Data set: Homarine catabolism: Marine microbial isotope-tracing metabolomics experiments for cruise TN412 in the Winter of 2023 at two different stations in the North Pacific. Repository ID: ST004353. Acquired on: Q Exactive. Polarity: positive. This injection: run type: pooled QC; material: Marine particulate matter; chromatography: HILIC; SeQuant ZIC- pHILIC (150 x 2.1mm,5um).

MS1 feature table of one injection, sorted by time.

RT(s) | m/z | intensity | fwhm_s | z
566 | 228.982 | 3.0e4 | 14 | -
567 | 88.113 | 5.8e4 | 142 | -
567 | 202.967 | 5.0e4 | 17 | -
567 | 283.907 | 3.7e4 | 10 | -
568 | 200.981 | 1.3e5 | 12 | -
568 | 60.065 | 9.7e4 | 100 | -
568 | 224.095 | 7.4e4 | 20 | -
568 | 229.978 | 4.8e4 | 17 | -
568 | 167.922 | 4.7e4 | 21 | -
568 | 455.648 | 3.5e4 | 17 | -
568 | 116.985 | 3.4e4 | 12 | -
568 | 343.296 | 3.1e4 | 33 | -
569 | 225.983 | 2.5e5 | 18 | -
569 | 227.980 | 2.4e5 | 19 | -
569 | 184.956 | 1.7e5 | 20 | -
569 | 134.081 | 9.0e4 | 12 | -
569 | 288.203 | 6.1e4 | 10 | -
569 | 332.710 | 5.7e4 | 24 | -
569 | 225.079 | 4.2e4 | 9 | -
569 | 109.102 | 3.6e4 | 30 | -
569 | 290.860 | 3.4e4 | 14 | -
569 | 157.086 | 3.2e4 | 12 | -
569 | 325.756 | 3.0e4 | 6 | -
570 | 112.062 | 4.9e4 | 11 | -
570 | 185.920 | 4.4e4 | 17 | -
570 | 351.742 | 3.9e4 | 19 | -
571 | 146.081 | 1.9e5 | 15 | -
571 | 200.934 | 3.4e4 | 18 | -
571 | 60.058 | 3.4e4 | 26 | -
572 | 204.965 | 7.4e4 | 18 | -
572 | 199.169 | 3.3e4 | 64 | -
572 | 102.128 | 3.2e4 | 66 | -
572 | 188.952 | 3.0e4 | 15 | -
573 | 186.954 | 1.8e5 | 21 | -
573 | 115.095 | 4.0e4 | 42 | -
573 | 288.862 | 3.9e4 | 20 | -
573 | 337.983 | 3.6e4 | 30 | -
573 | 230.802 | 3.3e4 | 19 | -
574 | 137.082 | 3.1e5 | 4 | -
574 | 122.071 | 2.6e5 | 4 | -
574 | 186.944 | 2.6e5 | 4 | -
574 | 136.087 | 1.9e5 | 4 | -
574 | 154.098 | 1.8e5 | 4 | -
574 | 126.066 | 1.8e5 | 4 | -
574 | 151.098 | 1.7e5 | 4 | -
574 | 109.076 | 1.5e5 | 4 | -
574 | 123.067 | 1.4e5 | 4 | -
574 | 149.082 | 1.3e5 | 5 | -
574 | 179.093 | 1.2e5 | 5 | -
574 | 194.104 | 1.2e5 | 7 | -
574 | 138.066 | 1.2e5 | 4 | -
574 | 111.092 | 1.2e5 | 4 | -
574 | 99.067 | 1.1e5 | 4 | -
574 | 166.098 | 1.0e5 | 4 | -
574 | 220.119 | 9.4e4 | 4 | -
574 | 152.082 | 9.3e4 | 6 | -
574 | 165.077 | 8.5e4 | 6 | -
574 | 153.077 | 8.4e4 | 4 | -
574 | 108.056 | 8.2e4 | 5 | -
574 | 96.056 | 7.9e4 | 6 | -
574 | 131.082 | 6.9e4 | 7 | -
574 | 123.056 | 6.4e4 | 16 | -
574 | 134.071 | 5.9e4 | 5 | -
574 | 148.087 | 5.6e4 | 6 | -
574 | 135.067 | 5.6e4 | 11 | -
574 | 183.029 | 4.9e4 | 8 | -
574 | 202.108 | 4.5e4 | 17 | -
574 | 218.104 | 4.4e4 | 11 | -
574 | 216.124 | 4.2e4 | 8 | -
574 | 137.071 | 4.1e4 | 5 | -
574 | 257.150 | 3.8e4 | 9 | -
574 | 142.061 | 3.5e4 | 4 | -
574 | 98.061 | 3.5e4 | 6 | -
574 | 173.082 | 3.0e4 | 13 | -
574 | 138.078 | 3.0e4 | 11 | -
574 | 183.922 | 3.0e4 | 32 | -
574 | 172.109 | 2.9e4 | 11 | -
575 | 223.097 | 3.9e4 | 51 | -
576 | 240.109 | 1.6e5 | 13 | -
576 | 178.107 | 1.6e5 | 14 | -
576 | 170.118 | 7.5e4 | 12 | -
576 | 414.120 | 5.0e4 | 15 | -
576 | 442.192 | 5.0e4 | 13 | -
576 | 93.045 | 3.6e4 | 17 | -
576 | 213.124 | 3.6e4 | 41 | -
576 | 451.652 | 3.4e4 | 17 | -
576 | 224.128 | 2.9e4 | 12 | -
577 | 196.097 | 8.3e4 | 11 | -
577 | 117.068 | 7.4e4 | 4 | -
577 | 121.040 | 6.5e4 | 10 | -
577 | 113.000 | 3.5e4 | 8 | -
577 | 356.067 | 3.5e4 | 12 | -
578 | 192.123 | 1.6e5 | 15 | -
578 | 414.162 | 5.4e4 | 10 | -
578 | 260.197 | 3.4e4 | 19 | -
579 | 158.118 | 1.7e5 | 14 | -
580 | 102.067 | 2.9e5 | 4 | -
580 | 140.082 | 2.6e5 | 4 | -
580 | 137.082 | 1.8e5 | 4 | -
580 | 117.066 | 1.6e5 | 5 | -
580 | 128.082 | 1.3e5 | 4 | -
580 | 89.072 | 1.2e5 | 4 | -
580 | 114.067 | 9.0e4 | 5 | -
580 | 156.077 | 8.6e4 | 4 | -
580 | 94.546 | 8.6e4 | 11 | -
580 | 100.040 | 6.7e4 | 20 | -
580 | 167.093 | 6.7e4 | 5 | -
580 | 96.958 | 6.2e4 | 27 | -
580 | 145.097 | 6.2e4 | 6 | -
580 | 181.109 | 4.7e4 | 5 | -
580 | 144.077 | 4.4e4 | 5 | -
580 | 85.040 | 4.1e4 | 10 | -
580 | 159.077 | 3.7e4 | 14 | -
580 | 90.526 | 3.6e4 | 9 | -
580 | 60.057 | 3.4e4 | 11 | -
580 | 193.109 | 3.0e4 | 4 | -
581 | 260.113 | 1.4e5 | 11 | -
581 | 222.113 | 3.4e4 | 42 | -
581 | 335.985 | 3.0e4 | 27 | -
582 | 117.068 | 1.3e5 | 8 | -
582 | 316.189 | 4.8e4 | 25 | -
582 | 353.936 | 4.5e4 | 20 | -
582 | 121.081 | 4.0e4 | 10 | -
582 | 182.888 | 3.2e4 | 20 | -
582 | 360.324 | 3.0e4 | 19 | -
583 | 309.041 | 2.9e5 | 120 | -
583 | 366.051 | 2.8e5 | 11 | -
583 | 122.085 | 2.0e5 | 10 | -
583 | 194.118 | 1.3e5 | 131 | -
583 | 424.104 | 6.4e4 | 9 | -
583 | 174.039 | 5.4e4 | 14 | -
583 | 112.051 | 4.6e4 | 9 | -
583 | 112.175 | 4.4e4 | 12 | -
583 | 368.098 | 4.2e4 | 20 | -
583 | 170.058 | 4.1e4 | 19 | -
583 | 83.536 | 3.3e4 | 31 | -
583 | 298.150 | 3.0e4 | 4 | -
583 | 184.886 | 3.0e4 | 24 | -
584 | 139.018 | 3.0e5 | 75 | -
585 | 411.109 | 7.6e4 | 11 | -
585 | 244.095 | 5.7e4 | 11 | -
585 | 354.099 | 3.7e4 | 26 | -
585 | 140.107 | 3.4e4 | 108 | -
586 | 284.099 | 1.2e5 | 14 | -
586 | 248.860 | 7.0e4 | 10 | -
586 | 250.858 | 6.6e4 | 13 | -
586 | 121.088 | 3.5e4 | 11 | -
586 | 225.079 | 3.4e4 | 10 | -
586 | 83.038 | 3.2e4 | 18 | -
587 | 94.546 | 7.9e4 | 10 | -
588 | 100.113 | 8.5e4 | 86 | -
588 | 75.100 | 4.7e4 | 41 | -
588 | 212.033 | 3.7e4 | 18 | -
588 | 135.102 | 3.3e4 | 25 | -
588 | 168.946 | 1.1e5 | 17 | -
588 | 318.112 | 4.2e4 | 51 | -
588 | 156.102 | 3.0e4 | 11 | -
588 | 399.109 | 3.0e4 | 19 | -
589 | 306.081 | 9.7e4 | 10 | -
589 | 191.074 | 9.4e4 | 11 | -
589 | 294.952 | 5.9e4 | 26 | -
589 | 112.051 | 4.8e4 | 10 | -
590 | 234.918 | 1.3e5 | 16 | -
590 | 274.057 | 3.6e4 | 18 | -
590 | 405.200 | 3.1e4 | 19 | -
591 | 234.134 | 6.7e4 | 25 | -
591 | 187.108 | 6.1e4 | 15 | -
591 | 252.144 | 5.8e4 | 11 | -
591 | 120.066 | 4.6e4 | 11 | -
592 | 226.937 | 2.5e5 | 18 | -
592 | 142.052 | 9.7e4 | 110 | -
592 | 244.935 | 8.4e4 | 18 | -
592 | 188.942 | 6.3e4 | 21 | -
592 | 162.985 | 3.0e4 | 19 | -
593 | 143.049 | 1.2e5 | 80 | -
593 | 274.910 | 7.8e4 | 14 | -
593 | 284.927 | 7.8e4 | 20 | -
593 | 186.113 | 5.8e4 | 15 | -
593 | 256.166 | 3.2e4 | 12 | -
593 | 228.934 | 3.2e4 | 13 | -
593 | 250.051 | 3.0e4 | 11 | -
594 | 95.050 | 7.4e4 | 9 | -
595 | 146.081 | 1.7e5 | 18 | -
596 | 292.908 | 1.3e5 | 15 | -
596 | 191.111 | 3.9e4 | 22 | -
596 | 105.045 | 3.4e4 | 5 | -
596 | 268.894 | 3.4e4 | 18 | -
597 | 120.973 | 3.2e5 | 26 | -
597 | 122.072 | 2.9e5 | 4 | -
597 | 166.046 | 2.4e5 | 116 | -
597 | 151.098 | 2.3e5 | 6 | -
597 | 99.067 | 2.1e5 | 6 | -
597 | 126.066 | 2.1e5 | 4 | -
597 | 102.067 | 2.0e5 | 4 | -
597 | 117.066 | 2.0e5 | 5 | -
597 | 181.031 | 2.0e5 | 8 | -
597 | 136.087 | 1.9e5 | 4 | -
597 | 85.077 | 1.9e5 | 5 | -
597 | 149.082 | 1.9e5 | 5 | -
597 | 125.071 | 1.9e5 | 9 | -
